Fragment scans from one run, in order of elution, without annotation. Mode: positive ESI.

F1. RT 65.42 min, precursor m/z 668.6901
324.402 8
327.360 5
355.432 6
436.660 6
440.490 36
454.556 6
482.685 12
510.690 4
608.761 5
622.780 7
632.771 5
634.819 6
650.037 6
650.789 100

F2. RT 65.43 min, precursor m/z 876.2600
576.743 11
590.608 7
601.691 60
602.760 57
606.847 22
619.838 10
690.917 26
691.946 21
696.532 8
734.879 8
735.725 10
753.236 9
787.895 10
789.780 8
815.931 17
816.903 28
818.022 10
818.992 8
820.016 14
821.090 14
833.744 25
840.273 14
841.146 17
841.941 11
846.097 9
857.905 100
859.099 70
860.175 16

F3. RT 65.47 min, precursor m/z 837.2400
267.024 8
268.054 7
269.000 10
281.097 13
282.068 12
283.060 25
284.083 14
285.064 7
355.134 43
356.115 58
357.089 100
358.111 78
359.102 38
360.089 18
431.218 12
432.151 11
433.133 7
505.286 12
506.177 17
507.240 12
508.196 11
580.310 6
777.721 15
778.761 69
780.764 10
793.727 14
818.967 12
820.137 18

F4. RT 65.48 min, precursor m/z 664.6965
309.373 8
337.395 6
552.458 14
607.736 18
608.518 100
629.668 9
645.948 5
646.823 58
647.790 12

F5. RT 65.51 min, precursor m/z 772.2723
149.045 61
167.055 24
184.073 40
221.084 100
225.043 87
227.022 5
239.095 68
281.051 28
285.009 5
295.103 29
299.062 55
313.113 5
355.070 13
369.121 12

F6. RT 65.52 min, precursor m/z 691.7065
156.036 21
193.087 5
323.395 6
337.372 15
497.767 9
521.930 5
536.719 37
549.676 5
550.665 6
561.610 4
577.722 11
617.825 6
630.960 7
631.761 8
633.093 9
633.842 91
634.749 4
635.650 68
636.614 7
645.894 8
646.910 7
655.886 16
656.842 5
659.827 9
663.872 10
672.948 20
673.848 100
674.932 38

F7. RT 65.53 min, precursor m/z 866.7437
208.007 4
496.700 11
497.734 12
524.696 5
525.764 9
659.719 9
681.781 6
683.841 6
686.911 14
711.832 7
725.842 4
757.805 6
768.784 4
779.805 9
806.904 7
807.825 53
834.922 4
848.002 5
848.897 100
849.917 5

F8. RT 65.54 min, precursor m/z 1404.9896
390.326 11
490.597 9
497.514 12
517.563 9
592.956 13
715.861 13
721.447 11
731.247 18
752.950 10
799.996 15
831.691 13
872.631 16
948.786 10
1024.183 12
1063.769 10
1138.803 23
1183.300 15
1201.321 9
1230.238 14
1243.500 12
1293.264 16
1320.234 11
1345.754 14
1347.322 22
1360.596 17
1362.382 14
1373.575 20
1387.117 100

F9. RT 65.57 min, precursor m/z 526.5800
507.806 100
508.825 10

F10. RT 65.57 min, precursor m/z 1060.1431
139.978 4
181.177 5
217.142 4
260.011 5
284.965 5
431.304 25
471.337 16
472.339 12
524.576 95
536.576 100
550.596 8
643.662 5
656.169 5
757.779 5
823.884 5
838.224 5
879.841 5
1034.880 6
1042.112 5

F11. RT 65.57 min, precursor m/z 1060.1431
431.408 12
471.477 4
472.439 9
473.466 8
524.643 100
536.645 65
550.755 5
1042.050 7

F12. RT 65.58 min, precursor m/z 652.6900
296.331 2
300.326 1
324.362 8
325.366 4
326.347 1
328.358 1
338.342 3
339.345 4
340.357 5
342.336 1
343.340 1
352.393 9
353.397 5
354.378 1
354.393 1
356.388 2
357.392 1
366.373 3
367.376 5
368.388 4
396.385 1
399.403 1
588.644 1
606.654 16
616.676 2
633.673 10
634.685 13
652.694 100

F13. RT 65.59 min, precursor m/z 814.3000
184.048 75
184.961 8
207.990 4
292.314 4
390.315 100
391.336 60
392.315 36
393.475 16
422.412 5
424.403 24
629.709 33
673.753 18
701.746 4
739.897 7
755.886 5
756.816 4
757.989 5
758.835 4
781.909 5
795.955 49
796.922 47
797.794 5

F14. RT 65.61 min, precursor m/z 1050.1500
524.577 49
525.580 100
526.584 50

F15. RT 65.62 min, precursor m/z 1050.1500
524.729 57
525.695 100
526.648 42

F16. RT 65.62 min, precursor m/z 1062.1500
139.900 6
155.179 5
223.217 8
255.082 5
273.746 6
276.701 6
292.136 6
300.323 10
431.304 10
455.652 6
459.334 11
510.568 7
524.576 100
525.581 32
526.584 21
536.575 16
537.580 39
538.593 58
552.613 9
574.174 6
644.252 6
699.791 9
769.142 6
797.968 6
1035.204 7

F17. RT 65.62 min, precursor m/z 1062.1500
475.389 6
505.606 5
510.706 6
524.676 100
525.657 56
526.643 32
536.804 12
537.649 22
538.674 81
552.789 7
701.738 5
1030.044 14
1044.068 13
1062.139 9

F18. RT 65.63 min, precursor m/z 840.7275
146.982 8
184.073 100
185.075 4
207.998 12
525.572 5
633.587 6
657.639 13
781.626 5

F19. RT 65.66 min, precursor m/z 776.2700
149.045 99
150.044 23
151.042 51
167.056 36
169.052 19
184.073 91
221.084 97
222.084 46
223.081 84
224.081 15
225.043 100
226.043 42
227.039 62
239.095 87
240.096 32
241.091 48
281.051 19
282.051 14
283.049 27
295.101 22
296.103 17
297.100 28
299.061 42
300.062 22
301.058 52
302.059 12
371.119 17
719.546 17

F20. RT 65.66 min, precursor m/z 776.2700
184.126 15
207.039 18
209.049 20
221.084 58
222.040 43
223.080 61
224.188 10
225.097 10
281.124 13
283.102 18
295.172 35
296.153 35
297.130 55
298.152 15
299.113 12
369.215 31
370.139 35
371.163 85
372.180 25
373.146 27
445.256 13
446.257 8
447.274 9
718.733 20
719.673 57
720.620 13
757.866 31
759.156 100

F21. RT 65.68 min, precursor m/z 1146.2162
267.268 15
323.330 24
524.575 43
622.648 100

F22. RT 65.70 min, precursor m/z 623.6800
267.268 76
268.271 65
295.299 5
301.328 5
323.330 89
324.334 100
605.642 14

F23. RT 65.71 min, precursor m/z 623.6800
267.268 54
268.287 42
296.332 5
300.336 18
323.377 94
324.368 100
356.414 18
357.417 11
593.871 6
604.784 8
605.749 57
606.893 12

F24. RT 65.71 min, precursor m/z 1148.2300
524.683 10
622.826 16
623.790 37
624.764 100

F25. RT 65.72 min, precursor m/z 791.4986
321.993 22
323.170 5
417.481 15
418.496 49
435.663 37
436.531 100
525.657 4
607.650 37
668.833 14
694.869 6
734.878 4
736.758 15
749.637 4
773.925 13
774.965 28
775.667 24

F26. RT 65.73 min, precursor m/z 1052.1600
268.300 8
269.303 10
270.306 5
296.331 6
297.334 10
298.337 6
508.571 5
524.576 16
525.580 67
526.583 100
527.586 62
528.589 16

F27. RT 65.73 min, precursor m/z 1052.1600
524.695 18
525.701 70
526.673 100
527.653 67
528.665 18

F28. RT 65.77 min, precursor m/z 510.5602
254.316 18
492.677 100
493.559 6

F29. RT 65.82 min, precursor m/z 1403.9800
609.105 16
681.602 17
683.702 16
693.862 23
714.730 40
732.562 30
764.542 20
799.586 27
801.658 16
817.868 16
842.847 21
843.549 25
857.610 55
1002.123 15
1024.713 11
1057.140 17
1087.229 29
1102.652 18
1106.066 27
1118.946 21
1242.143 55
1286.097 12
1329.101 27
1346.879 30
1356.495 73
1370.112 45
1385.442 52
1386.642 100

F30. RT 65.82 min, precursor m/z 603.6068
265.263 9
266.302 4
267.259 4
295.283 4
309.306 5
323.272 6
351.360 9
365.369 8
379.427 8
393.385 11
407.439 9
421.461 9
435.478 11
449.483 10
459.479 4
477.541 12
491.592 9
505.572 11
519.590 13
529.660 4
533.670 7
545.662 6
547.689 9
567.676 12
573.719 8
584.673 5
585.693 100
586.726 7

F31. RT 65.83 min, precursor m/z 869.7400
184.063 100
340.027 5
613.680 5
684.776 6
851.828 55
852.725 7

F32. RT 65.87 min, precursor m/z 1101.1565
471.367 19
474.484 12
489.566 11
490.526 16
498.543 13
499.421 53
500.075 12
514.488 15
515.391 14
516.713 11
524.770 58
525.663 41
526.569 37
527.605 47
540.529 100
541.493 18
552.590 12
576.843 17
577.766 39
603.760 13
762.860 15
1027.277 18
1038.137 11
1041.018 13
1052.507 75
1065.223 20
1083.106 90
1084.020 36

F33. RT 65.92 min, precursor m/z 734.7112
184.087 80
185.189 7
437.527 18
461.416 11
463.455 18
491.588 11
519.600 24
524.739 6
547.605 8
573.689 9
601.890 6
604.846 6
608.824 8
658.838 40
673.943 7
674.833 9
676.832 64
677.737 10
678.772 9
679.817 7
689.819 10
698.144 9
698.962 14
699.876 32
702.922 8
715.826 20
716.865 100
717.827 70

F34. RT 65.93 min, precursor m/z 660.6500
95.086 5
109.101 4
252.268 10
253.272 10
264.269 85
265.272 100
266.275 31
280.299 4
281.303 5
282.279 18
283.282 22
284.286 7
292.300 35
293.303 50
294.306 20
310.310 7
311.314 11
642.647 14

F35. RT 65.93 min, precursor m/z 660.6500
264.333 25
265.331 29
629.815 7
630.817 16
641.822 39
642.774 100
643.489 5

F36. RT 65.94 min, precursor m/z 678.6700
620.749 19
659.808 8
660.784 100
661.703 19

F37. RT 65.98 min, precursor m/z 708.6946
407.406 5
437.702 4
439.447 21
467.505 11
491.491 4
493.580 9
522.711 7
537.720 11
538.831 6
603.726 4
621.839 8
632.841 15
645.655 9
650.772 33
651.656 31
652.622 43
653.678 15
663.505 19
672.806 7
673.738 5
689.918 15
690.829 100
691.794 31

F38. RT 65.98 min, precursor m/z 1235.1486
524.707 71
564.563 29
575.766 23
579.370 30
596.636 23
605.646 67
632.448 46
650.845 23
655.660 29
658.314 59
673.460 43
674.800 84
686.538 34
709.772 22
710.939 53
711.877 96
798.843 23
880.706 24
886.721 32
1123.229 35
1150.983 41
1162.404 42
1175.239 50
1177.195 26
1203.286 66
1205.348 24
1217.317 100
1218.420 36

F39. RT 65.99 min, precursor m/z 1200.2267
499.524 7
558.563 14
569.541 7
595.542 7
596.653 20
597.648 24
611.656 9
612.585 10
613.555 8
614.561 11
615.456 13
624.759 7
639.669 100
649.513 8
675.770 6
676.896 47
696.726 6
714.882 9
909.849 6
917.714 6
935.196 8
960.106 7
985.733 6
1058.734 8
1122.109 7
1142.224 7
1182.243 40
1183.172 7

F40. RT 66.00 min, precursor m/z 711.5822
599.583 11
654.776 17
655.614 100
656.365 5

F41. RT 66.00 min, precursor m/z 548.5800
237.249 18
238.251 8
282.294 16
293.339 4
296.362 13
520.684 4
529.670 10
530.682 100
531.629 10

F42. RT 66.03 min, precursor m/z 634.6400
264.315 32
265.324 46
266.301 16
283.325 4
604.736 15
615.979 14
616.759 100
617.513 5

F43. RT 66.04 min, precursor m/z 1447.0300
575.663 33
576.609 11
603.736 6
717.564 5
825.692 6
826.503 4
843.520 8
844.578 7
853.532 50
854.548 65
871.589 85
872.675 100
873.635 5
881.716 8
882.705 5
899.712 8
900.756 8
1192.975 6
1402.265 6
1429.427 5

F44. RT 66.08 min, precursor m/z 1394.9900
544.910 9
548.688 15
603.791 5
614.443 11
630.728 10
697.903 9
767.950 6
774.612 5
788.418 5
809.036 5
819.618 6
821.621 12
822.689 11
833.909 13
847.783 54
848.550 6
849.828 24
870.849 34
871.966 35
940.117 10
1081.983 6
1093.405 5
1107.938 4
1262.416 7
1283.314 9
1358.645 6
1363.177 12
1377.343 100

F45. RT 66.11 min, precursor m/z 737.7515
625.803 11
632.913 5
674.582 7
677.809 7
679.858 14
681.688 100
691.700 6
701.836 6
702.822 23
709.950 5
718.858 6
719.807 99
720.809 32

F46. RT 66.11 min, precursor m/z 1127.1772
376.261 8
470.354 8
487.425 8
499.507 17
502.566 10
524.735 12
525.658 39
526.750 12
540.514 59
542.486 11
544.525 8
565.473 100
566.428 99
594.538 8
601.684 61
602.743 34
603.802 13
722.526 12
736.741 14
766.001 11
1015.001 15
1067.180 22
1086.871 9
1091.818 16
1094.996 8
1097.391 9
1109.193 44
1110.121 13

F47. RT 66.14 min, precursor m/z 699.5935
269.306 6
357.326 45
375.315 14
429.373 100
680.785 10
681.716 45

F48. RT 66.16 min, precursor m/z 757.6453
390.392 5
626.866 10
640.785 8
644.730 9
645.691 9
697.779 9
698.705 6
699.696 76
700.762 5
701.817 9
711.805 7
712.755 12
721.873 7
725.720 4
738.909 16
739.849 100
740.750 9

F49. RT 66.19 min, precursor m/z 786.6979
184.045 79
364.378 24
390.393 6
392.367 26
395.453 6
550.758 4
668.878 5
669.933 10
699.740 100
750.900 5
767.952 12
768.876 48

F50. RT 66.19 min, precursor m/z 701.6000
269.286 9
270.329 5
357.286 34
358.313 38
359.306 30
375.329 11
376.333 12
377.313 12
429.368 53
430.388 100
431.355 89
431.992 6
682.655 59
683.698 78

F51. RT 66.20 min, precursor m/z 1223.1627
338.176 5
410.325 5
524.831 16
525.880 14
526.833 20
527.801 9
551.674 4
609.376 5
611.591 5
633.396 5
641.363 4
662.629 5
664.664 5
666.590 10
681.747 7
696.996 13
697.929 87
698.874 100
699.868 66
925.247 4
956.957 10
961.229 5
1066.933 5
1161.150 4
1167.051 5
1198.402 4
1205.298 7
1206.318 9

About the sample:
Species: Homo sapiens
Mass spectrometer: LTQ Orbitrap Velos
Study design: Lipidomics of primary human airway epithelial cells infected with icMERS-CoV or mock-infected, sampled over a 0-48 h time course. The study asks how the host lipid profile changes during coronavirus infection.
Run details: treatment: mock infection; time: 36 h; material: primary human airway epithelial cells; method: lipidomics LC-MS/MS positive mode, HSS T3 column, LTQ Orbitrap Velos
Project: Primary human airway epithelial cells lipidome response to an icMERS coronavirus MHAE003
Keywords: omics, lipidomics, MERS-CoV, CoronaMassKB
